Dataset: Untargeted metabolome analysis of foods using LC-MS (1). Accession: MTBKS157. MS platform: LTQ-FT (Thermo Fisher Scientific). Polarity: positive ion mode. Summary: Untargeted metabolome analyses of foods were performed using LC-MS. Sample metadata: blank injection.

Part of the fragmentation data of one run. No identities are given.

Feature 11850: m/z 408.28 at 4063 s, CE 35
123.03 / 12.2
157.53 / 14.4
163.01 / 21.8
168.98 / 8.5
193.04 / 32.1
220.10 / 7.9
228.97 / 28.7
239.93 / 7.9
241.03 / 20.6
245.21 / 5.8
251.06 / 13.9
255.42 / 28.1
257.17 / 8.9
271.15 / 14.5
285.42 / 29.4
291.94 / 7.0
293.03 / 20.6
302.06 / 18.7
309.31 / 16.1
311.14 / 17.9
314.22 / 5.8
323.35 / 9.5
327.48 / 15.4
332.48 / 20.5
337.23 / 40.6
341.28 / 35.4
355.37 / 36.0
359.41 / 16.2
373.15 / 21.4
380.17 / 20.4
381.31 / 16.3
383.51 / 27.5
388.18 / 18.4
390.32 / 93.8
391.25 / 100.0
399.96 / 25.6

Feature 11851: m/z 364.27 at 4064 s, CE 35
113.07 / 10.3
115.22 / 6.3
117.02 / 5.6
119.01 / 16.6
125.08 / 16.8
135.14 / 24.7
143.07 / 6.1
144.87 / 36.2
148.83 / 17.7
159.14 / 20.0
165.21 / 6.8
173.19 / 13.1
176.05 / 6.2
185.41 / 11.6
189.23 / 6.8
201.29 / 14.2
207.06 / 31.5
208.21 / 9.0
210.86 / 6.5
216.24 / 18.1
222.83 / 13.2
235.15 / 5.8
237.14 / 11.0
241.13 / 12.2
259.24 / 22.2
275.22 / 12.6
277.31 / 6.3
294.39 / 12.4
309.46 / 14.1
315.35 / 9.4
329.02 / 33.8
331.12 / 13.5
333.05 / 38.4
336.61 / 7.2
346.13 / 100.0
346.96 / 78.9

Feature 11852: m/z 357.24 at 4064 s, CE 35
251.15 / 7.1
265.23 / 4.2
323.20 / 16.1
341.30 / 100.0
342.27 / 4.9

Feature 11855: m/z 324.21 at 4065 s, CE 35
212.07 / 4.3
268.14 / 100.0

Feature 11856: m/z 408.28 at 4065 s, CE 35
179.11 / 9.2
262.41 / 7.3
279.40 / 9.5
314.10 / 7.3
337.39 / 6.9
342.94 / 4.6
345.27 / 5.9
348.90 / 6.1
359.12 / 31.3
367.30 / 4.6
373.49 / 11.2
390.52 / 100.0
391.28 / 38.2

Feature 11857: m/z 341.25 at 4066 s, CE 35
247.25 / 4.9
323.36 / 100.0

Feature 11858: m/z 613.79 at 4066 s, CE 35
337.71 / 69.0
346.46 / 14.8
379.31 / 56.4
410.32 / 17.2
432.07 / 37.1
488.18 / 24.7
567.37 / 31.5
568.17 / 35.9
583.52 / 100.0
586.47 / 47.6
596.53 / 48.6
605.18 / 26.8

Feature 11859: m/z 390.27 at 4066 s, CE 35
149.81 / 4.6
194.12 / 17.9
196.88 / 6.0
215.00 / 4.2
247.28 / 4.3
255.98 / 15.0
291.23 / 5.9
300.42 / 7.1
309.15 / 5.1
336.94 / 4.9
341.23 / 100.0
349.36 / 9.9
355.19 / 79.1
358.61 / 5.1
359.28 / 20.2
373.01 / 40.5
380.73 / 5.5

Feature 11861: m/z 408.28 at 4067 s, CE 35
155.02 / 60.7
215.00 / 18.9
257.26 / 16.5
285.14 / 13.3
308.27 / 23.6
318.44 / 9.0
323.20 / 42.4
325.57 / 16.3
358.90 / 37.7
366.62 / 24.8
390.27 / 100.0
391.27 / 56.5

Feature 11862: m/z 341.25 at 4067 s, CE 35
247.27 / 8.1
323.23 / 100.0

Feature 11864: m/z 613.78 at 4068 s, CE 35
205.05 / 27.1
343.24 / 99.5
414.94 / 78.1
525.94 / 20.9
560.39 / 35.9
581.91 / 53.1
586.23 / 42.3
595.56 / 100.0
596.49 / 69.3

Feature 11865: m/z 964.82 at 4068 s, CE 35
300.33 / 100.0
303.32 / 12.0
587.33 / 40.1
669.52 / 15.2
723.84 / 14.0
844.82 / 63.4
851.32 / 36.5
947.01 / 13.0
955.28 / 96.0

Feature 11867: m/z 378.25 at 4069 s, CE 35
111.32 / 7.8
113.10 / 5.6
123.40 / 27.4
133.04 / 8.5
168.89 / 7.8
183.14 / 25.2
205.22 / 6.3
208.06 / 11.6
213.08 / 12.1
248.01 / 7.9
268.89 / 5.6
311.28 / 11.1
321.13 / 13.2
343.01 / 26.8
360.17 / 100.0
360.99 / 56.2

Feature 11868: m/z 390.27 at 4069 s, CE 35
113.20 / 4.3
153.12 / 7.7
154.99 / 6.2
187.17 / 4.6
223.16 / 4.8
226.78 / 4.8
235.35 / 15.1
239.30 / 21.1
251.41 / 8.4
295.07 / 10.1
301.29 / 14.3
318.99 / 4.9
323.24 / 6.9
337.30 / 13.1
341.31 / 100.0
344.32 / 9.8
349.09 / 5.2
355.16 / 74.5
359.30 / 41.1
368.83 / 6.3
369.92 / 19.0
372.22 / 12.6
373.25 / 64.9
380.35 / 16.9

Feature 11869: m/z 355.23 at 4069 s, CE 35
313.90 / 22.9
319.09 / 4.0
327.16 / 4.6
337.27 / 100.0
338.30 / 4.7

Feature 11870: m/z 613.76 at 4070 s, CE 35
236.24 / 18.3
249.27 / 67.1
352.37 / 32.8
371.52 / 33.0
373.28 / 6.2
397.30 / 29.8
409.29 / 37.4
441.28 / 23.4
461.12 / 19.4
465.15 / 9.9
473.50 / 79.4
479.00 / 22.4
498.66 / 50.0
517.20 / 13.7
525.31 / 28.0
527.58 / 19.6
536.47 / 40.8
554.31 / 8.5
558.05 / 5.4
567.48 / 9.2
575.32 / 27.4
577.47 / 23.1
579.04 / 37.2
586.17 / 6.2
592.79 / 22.5
595.47 / 100.0
596.63 / 20.2

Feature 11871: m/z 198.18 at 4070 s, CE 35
69.21 / 6.6
80.88 / 12.8
83.03 / 72.7
93.05 / 34.9
94.99 / 100.0
96.95 / 56.8
100.11 / 8.4
107.06 / 40.0
110.71 / 63.5
120.18 / 12.2
125.02 / 17.3
128.10 / 14.7
135.06 / 11.0
139.17 / 42.8
154.22 / 19.0
155.99 / 13.7
157.03 / 15.5
167.86 / 43.9

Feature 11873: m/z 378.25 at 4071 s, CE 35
114.95 / 22.2
120.91 / 17.1
124.90 / 43.3
137.01 / 9.8
141.19 / 40.0
151.17 / 14.9
152.88 / 32.5
155.13 / 36.6
157.07 / 20.4
164.97 / 23.4
183.20 / 22.9
189.16 / 22.2
197.12 / 23.7
199.30 / 10.5
207.21 / 17.1
208.15 / 11.7
211.17 / 31.8
221.25 / 25.1
239.30 / 23.8
249.36 / 17.3
265.07 / 22.7
279.12 / 19.4
282.06 / 16.9
289.28 / 9.9
304.27 / 10.7
315.01 / 18.6
317.34 / 43.7
320.10 / 14.9
328.52 / 23.2
331.86 / 15.8
334.05 / 25.6
342.28 / 94.3
343.06 / 72.4
351.27 / 14.3
360.46 / 49.3
361.32 / 100.0

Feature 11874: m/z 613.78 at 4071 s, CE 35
341.26 / 13.3
353.55 / 37.7
483.59 / 15.8
570.85 / 18.3
578.34 / 18.3
595.47 / 100.0
602.64 / 28.1

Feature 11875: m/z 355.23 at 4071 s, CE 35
243.28 / 4.9
313.89 / 23.0
319.43 / 4.4
327.40 / 4.4
337.32 / 100.0

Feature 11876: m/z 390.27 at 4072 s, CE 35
134.89 / 5.8
194.66 / 9.2
203.16 / 5.6
243.00 / 4.8
250.41 / 5.6
255.47 / 8.9
257.73 / 4.3
271.28 / 9.3
291.05 / 6.9
303.64 / 4.9
313.23 / 12.3
327.50 / 4.5
337.47 / 14.3
341.27 / 100.0
349.17 / 5.2
353.24 / 8.3
355.12 / 90.3
359.14 / 36.8
372.29 / 29.0
373.17 / 36.0

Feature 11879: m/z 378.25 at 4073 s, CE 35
128.99 / 32.2
136.95 / 72.2
142.90 / 10.6
145.02 / 9.7
151.03 / 28.4
154.76 / 65.1
161.39 / 26.4
162.11 / 22.7
164.91 / 16.5
175.19 / 19.9
184.96 / 12.6
190.96 / 30.2
216.77 / 50.7
233.08 / 49.9
235.48 / 13.7
236.11 / 16.2
249.89 / 23.9
251.32 / 47.5
273.62 / 26.2
289.06 / 11.5
293.36 / 100.0
317.21 / 18.2
325.99 / 41.5
329.51 / 37.1
342.84 / 84.6
360.13 / 79.7
361.30 / 53.7
369.55 / 84.9

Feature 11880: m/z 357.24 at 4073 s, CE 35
213.25 / 5.0
258.50 / 4.1
262.81 / 4.4
303.24 / 12.1
312.89 / 4.8
320.78 / 7.6
326.17 / 5.5
339.23 / 100.0
340.08 / 4.9

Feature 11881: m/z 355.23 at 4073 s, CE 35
310.37 / 4.3
313.76 / 26.3
337.22 / 100.0

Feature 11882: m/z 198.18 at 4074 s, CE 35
68.87 / 22.7
79.27 / 7.9
80.98 / 33.3
83.11 / 89.8
95.31 / 7.9
97.00 / 100.0
99.90 / 60.3
106.91 / 40.4
113.83 / 19.5
121.04 / 97.3
124.33 / 20.0
127.99 / 38.1
138.00 / 10.5
139.13 / 9.8
142.08 / 44.0
143.98 / 21.7
163.22 / 7.9
180.08 / 40.2
189.17 / 6.0

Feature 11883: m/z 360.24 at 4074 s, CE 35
145.02 / 7.4
155.00 / 6.1
165.03 / 18.5
169.24 / 5.9
177.12 / 20.8
183.20 / 8.0
206.86 / 6.0
213.18 / 6.7
223.16 / 6.1
225.30 / 8.5
226.57 / 7.5
239.12 / 8.4
251.65 / 10.7
252.35 / 9.5
257.33 / 14.2
265.19 / 9.1
266.62 / 15.2
271.25 / 19.3
272.06 / 9.8
279.27 / 7.3
289.16 / 26.6
293.10 / 17.6
296.93 / 10.0
307.07 / 12.3
311.40 / 18.5
314.95 / 10.9
323.24 / 7.5
324.49 / 17.2
325.10 / 44.8
329.02 / 26.8
331.79 / 6.9
333.26 / 15.6
341.45 / 44.7
342.30 / 100.0
343.05 / 66.8
351.39 / 13.1

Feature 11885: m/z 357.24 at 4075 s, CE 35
245.23 / 5.3
321.33 / 9.7
339.35 / 100.0

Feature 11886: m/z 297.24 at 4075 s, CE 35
197.07 / 5.1
237.10 / 4.9
239.17 / 9.3
261.26 / 12.8
279.20 / 100.0

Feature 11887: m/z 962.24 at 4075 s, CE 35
519.42 / 18.1
649.43 / 26.7
879.42 / 93.0
930.23 / 73.2
937.99 / 72.0
943.75 / 69.1
954.28 / 100.0

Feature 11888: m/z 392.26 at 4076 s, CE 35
149.03 / 49.3
149.78 / 62.1
166.97 / 17.5
168.07 / 48.4
205.09 / 69.4
277.96 / 84.5
280.13 / 71.5
283.56 / 28.1
339.16 / 64.1
357.37 / 32.3
360.83 / 64.7
374.32 / 100.0

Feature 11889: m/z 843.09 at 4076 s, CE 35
419.69 / 48.1
740.00 / 100.0

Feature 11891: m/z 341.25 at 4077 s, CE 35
325.23 / 100.0

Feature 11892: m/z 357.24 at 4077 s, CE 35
263.35 / 5.3
315.08 / 13.5
316.56 / 4.4
339.27 / 100.0

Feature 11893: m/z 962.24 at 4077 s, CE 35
336.96 / 100.0
533.80 / 54.5

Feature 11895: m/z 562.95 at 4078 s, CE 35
337.27 / 54.8
367.39 / 21.8
453.20 / 63.6
454.30 / 100.0
456.95 / 62.3
459.67 / 25.7
530.08 / 80.9
544.45 / 37.4

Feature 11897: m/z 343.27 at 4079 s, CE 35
325.23 / 100.0

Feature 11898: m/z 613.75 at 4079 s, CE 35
345.13 / 50.3
408.31 / 63.9
427.28 / 23.4
436.29 / 12.3
497.57 / 42.3
510.84 / 6.3
523.32 / 17.1
536.69 / 19.0
538.06 / 18.0
551.73 / 49.0
566.57 / 16.1
567.50 / 42.1
568.31 / 9.2
571.53 / 52.3
577.49 / 17.3
578.42 / 59.3
582.46 / 16.0
595.30 / 100.0
596.32 / 69.3
604.66 / 60.6

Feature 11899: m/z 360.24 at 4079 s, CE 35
105.67 / 7.7
126.97 / 10.6
147.02 / 10.2
167.00 / 9.7
171.00 / 10.3
183.05 / 14.5
189.00 / 11.4
193.39 / 15.5
197.99 / 10.0
207.16 / 14.3
209.19 / 15.5
221.16 / 14.7
223.03 / 10.1
235.27 / 21.7
244.24 / 9.2
249.39 / 14.6
252.32 / 26.8
261.26 / 9.9
265.10 / 8.3
266.34 / 13.8
271.16 / 10.0
275.11 / 16.1
279.25 / 15.1
289.19 / 26.3
293.37 / 24.4
307.27 / 8.6
310.43 / 22.5
311.17 / 30.6
315.12 / 17.2
319.23 / 19.2
324.23 / 41.7
324.98 / 60.7
329.06 / 11.2
341.51 / 48.4
342.36 / 100.0
343.08 / 71.9

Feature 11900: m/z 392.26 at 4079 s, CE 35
148.92 / 37.8
149.95 / 52.8
151.13 / 10.1
161.02 / 17.4
162.90 / 13.6
164.95 / 7.3
178.93 / 7.6
197.35 / 61.2
207.02 / 32.0
217.41 / 24.2
245.10 / 8.0
259.98 / 15.3
272.98 / 8.4
278.13 / 22.0
278.87 / 8.7
279.98 / 100.0
285.29 / 5.9
291.79 / 17.9
304.41 / 24.1
307.19 / 8.7
325.15 / 6.6
337.08 / 6.6
342.59 / 28.5
343.39 / 52.2
346.14 / 22.9
351.11 / 11.0
356.95 / 7.3
361.23 / 10.3
366.87 / 15.8
374.28 / 50.2
375.33 / 51.8

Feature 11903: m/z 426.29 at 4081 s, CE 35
120.92 / 14.9
191.96 / 13.4
195.28 / 16.2
211.28 / 20.2
227.22 / 14.7
257.88 / 14.1
270.53 / 15.5
281.19 / 23.4
282.22 / 13.0
292.23 / 13.5
295.14 / 14.4
296.07 / 26.6
299.17 / 15.2
319.21 / 14.7
322.51 / 43.7
332.25 / 5.6
348.61 / 15.5
352.32 / 16.4
355.54 / 6.9
362.18 / 26.8
365.40 / 23.6
366.22 / 14.1
380.23 / 88.3
384.95 / 20.4
391.37 / 6.2
395.21 / 37.9
407.58 / 100.0
408.43 / 74.8
409.41 / 52.4
418.58 / 33.8
